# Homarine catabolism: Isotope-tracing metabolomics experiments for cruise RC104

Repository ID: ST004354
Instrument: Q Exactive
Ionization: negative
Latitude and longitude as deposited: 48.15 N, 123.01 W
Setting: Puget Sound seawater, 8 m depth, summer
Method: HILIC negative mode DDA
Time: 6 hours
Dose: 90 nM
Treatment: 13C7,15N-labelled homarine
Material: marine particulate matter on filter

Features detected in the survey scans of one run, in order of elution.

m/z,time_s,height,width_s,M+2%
61.0156,149,3.5e4,30,-
246.9293,149,2.5e4,29,-
118.9256,149,1.2e4,8,-
204.9124,150,4.3e4,105,-
194.9050,150,3.9e4,18,-
117.9274,150,3.7e4,23,-
99.9245,150,3.2e4,21,-
75.9932,150,1.6e4,25,-
188.0918,150,1.5e4,21,-
100.9596,150,1.2e4,21,-
180.9571,152,4.0e4,30,-
245.0662,152,3.6e4,63,-
114.9328,152,2.4e4,18,-
219.0501,152,1.5e4,11,-
76.9900,152,1.4e4,13,-
61.1149,153,1.0e5,6,-
157.0509,153,3.0e4,14,-
114.9005,153,1.5e4,74,-
98.9544,154,6.5e4,18,-
310.8774,154,2.1e4,27,-
135.0347,154,1.2e4,38,-
212.0169,156,4.2e4,5,-
156.9421,157,2.1e4,27,-
312.9013,157,1.8e4,19,-
74.9925,158,7.3e4,47,-
118.9408,158,2.3e4,14,-
212.0255,158,1.7e4,34,-
474.2853,158,1.5e4,53,-
228.9313,159,7.8e4,43,-
212.1317,159,5.0e4,13,-
212.1230,159,1.8e4,44,-
61.0206,159,1.3e4,37,-
170.9959,159,1.2e4,15,-
141.0002,161,8.2e4,39,-
100.9448,161,2.8e4,81,-
175.0015,161,2.2e4,9,-
124.0004,161,1.7e4,61,-
127.0388,161,1.3e4,10,-
121.0282,162,7.0e4,14,-
115.0055,162,1.5e4,23,-
222.9141,162,1.5e4,15,-
115.0501,162,1.2e4,40,-
350.8695,162,1.2e4,13,-
105.0445,163,1.1e5,22,-
107.0431,163,8.8e4,9,-
131.0351,163,8.7e4,5,-
130.0398,163,8.7e4,23,-
121.0507,163,7.9e4,26,-
80.0104,163,6.6e4,104,-
171.0667,163,6.3e4,5,-
212.8741,163,5.9e4,14,-
211.2787,163,5.9e4,11,-
84.0077,163,5.4e4,29,-
163.0616,163,5.1e4,30,-
157.0509,163,4.8e4,5,-
147.0665,163,4.6e4,20,-
159.0665,163,4.2e4,6,-
146.0713,163,3.9e4,10,-
133.0858,163,3.7e4,30,-
121.0395,163,3.1e4,16,-
198.0778,163,2.7e4,14,-
177.0773,163,2.5e4,17,-
156.9954,163,2.4e4,33,-
165.0772,163,2.3e4,21,-
94.0285,163,2.3e4,21,-
116.0241,163,1.9e4,20,-
146.0349,163,1.7e4,51,-
138.0297,163,1.6e4,22,-
101.0343,163,1.5e4,54,-
152.0455,163,1.5e4,50,-
98.0346,163,1.3e4,22,-
170.0813,163,1.3e4,30,-
118.0398,164,6.1e4,26,-
122.0347,164,4.9e4,31,-
125.8991,164,2.6e4,13,-
109.0093,166,6.1e4,27,-
189.0172,166,2.2e4,31,-
153.0311,166,1.2e4,15,-
185.0446,167,3.6e4,43,-
334.8958,167,2.4e4,26,-
113.0231,167,2.1e4,21,-
87.0074,167,1.4e4,75,-
61.0168,168,5.2e4,18,-
88.0391,168,4.5e4,71,-
96.0078,168,3.0e4,55,-
76.9867,168,2.8e4,16,-
135.0665,168,2.8e4,30,-
113.0344,168,1.8e4,52,-
161.0823,168,1.6e4,24,-
190.0724,168,1.3e4,25,-
95.0601,168,1.2e4,44,-
158.0072,170,5.6e4,139,-
162.9019,170,2.1e4,18,-
61.0014,170,1.9e4,33,-
98.9655,170,1.9e4,58,-
142.9563,170,1.4e4,15,-
207.9442,170,1.2e4,27,-
164.8990,170,1.2e4,21,-
212.0176,171,4.4e4,21,-
168.9624,171,1.9e4,14,-
312.0108,171,1.3e4,46,-
61.0262,172,1.7e4,29,-
200.0933,172,1.2e4,23,-
101.0231,174,1.3e4,60,-
120.0554,175,9.6e4,29,-
65.0132,175,8.4e4,8,-
61.1149,175,8.1e4,7,-
136.0504,175,7.6e4,27,-
95.0237,175,6.4e4,38,-
68.0129,175,5.6e4,7,-
110.0347,175,5.3e4,8,-
138.0661,175,5.0e4,6,-
159.0666,175,4.7e4,16,-
157.0509,175,4.1e4,25,-
186.0776,175,4.0e4,13,-
93.0081,175,3.6e4,14,-
162.0663,175,3.2e4,6,-
111.0187,175,2.9e4,15,-
173.0824,175,2.9e4,20,-
144.0556,175,2.6e4,9,-
119.0602,175,2.0e4,8,-
119.0238,175,1.5e4,20,-
125.0344,176,4.5e4,35,-
294.1788,176,1.3e4,29,-
121.0282,178,1.0e5,17,-
229.0380,178,1.6e4,25,-
157.0108,178,1.3e4,18,-
188.0919,179,1.6e4,29,-
115.0056,179,1.5e4,24,-
355.1870,179,1.5e4,58,-
297.1524,179,1.5e4,10,-
152.9852,180,7.0e4,37,-
211.0664,182,1.6e4,32,-
139.0502,183,2.0e4,25,-
108.0190,184,2.6e4,11,-
154.9975,184,1.6e4,25,-
159.1016,184,1.3e4,14,-
94.9917,184,1.2e4,11,-
169.9278,185,1.5e4,55,-
211.0272,185,1.2e4,16,-
61.1150,187,9.9e4,8,-
133.0508,187,8.5e4,38,-
211.2791,187,5.7e4,15,-
171.0667,187,4.9e4,7,-
90.0084,187,2.9e4,15,-
126.9860,187,2.5e4,30,-
66.0084,187,2.3e4,15,-
161.0459,187,1.4e4,14,-
116.0241,187,1.3e4,13,-
209.9680,187,1.3e4,27,-
147.0189,187,1.2e4,27,-
149.0597,188,1.3e4,38,-
61.0197,190,1.7e4,21,-
248.9728,190,1.5e4,54,-
156.0556,190,1.3e4,29,-
265.1572,190,1.2e4,25,-
172.0619,191,1.8e4,17,-
297.1526,191,1.6e4,27,-
61.1150,192,9.9e4,10,-
61.0024,192,1.6e4,39,-
159.0666,193,4.0e4,9,-
61.0166,193,3.3e4,17,-
125.9935,193,1.9e4,31,-
211.7865,193,1.3e4,12,-
112.0392,193,1.2e4,12,-
93.0332,195,9.8e4,163,-
129.0545,195,2.8e4,62,-
111.0439,195,1.7e4,33,-
119.0238,195,1.5e4,12,-
154.0863,196,4.3e4,158,-
71.0125,196,1.3e4,42,-
127.0025,197,3.2e4,28,-
97.0282,197,2.4e4,31,-
134.8649,198,1.3e4,25,-
61.0360,200,3.5e4,26,-
125.0232,200,2.5e4,34,-
212.0264,200,1.7e4,16,-
145.0508,203,7.9e4,13,-
61.1149,204,8.2e4,8,-
139.0025,204,1.4e4,18,-
143.9144,204,1.2e4,7,-
115.0500,206,1.4e4,19,-
170.9957,206,1.4e4,20,-
137.0344,208,6.4e4,7,-
66.0084,208,3.2e4,7,-
76.9867,208,2.6e4,9,-
151.0060,208,1.7e4,12,-
167.0009,208,1.5e4,20,-
310.8773,208,1.4e4,29,-
88.0391,209,5.0e4,60,-
196.9098,210,2.7e4,8,-
199.0606,210,1.4e4,7,-
149.0458,212,2.4e4,14,-
126.9037,212,1.4e4,21,-
212.0180,213,6.2e4,9,-
211.9118,213,3.7e4,19,-
117.0545,213,2.0e4,25,-
61.0167,215,7.0e4,8,-
283.6358,215,6.8e4,43,-
283.6308,215,3.5e4,35,-
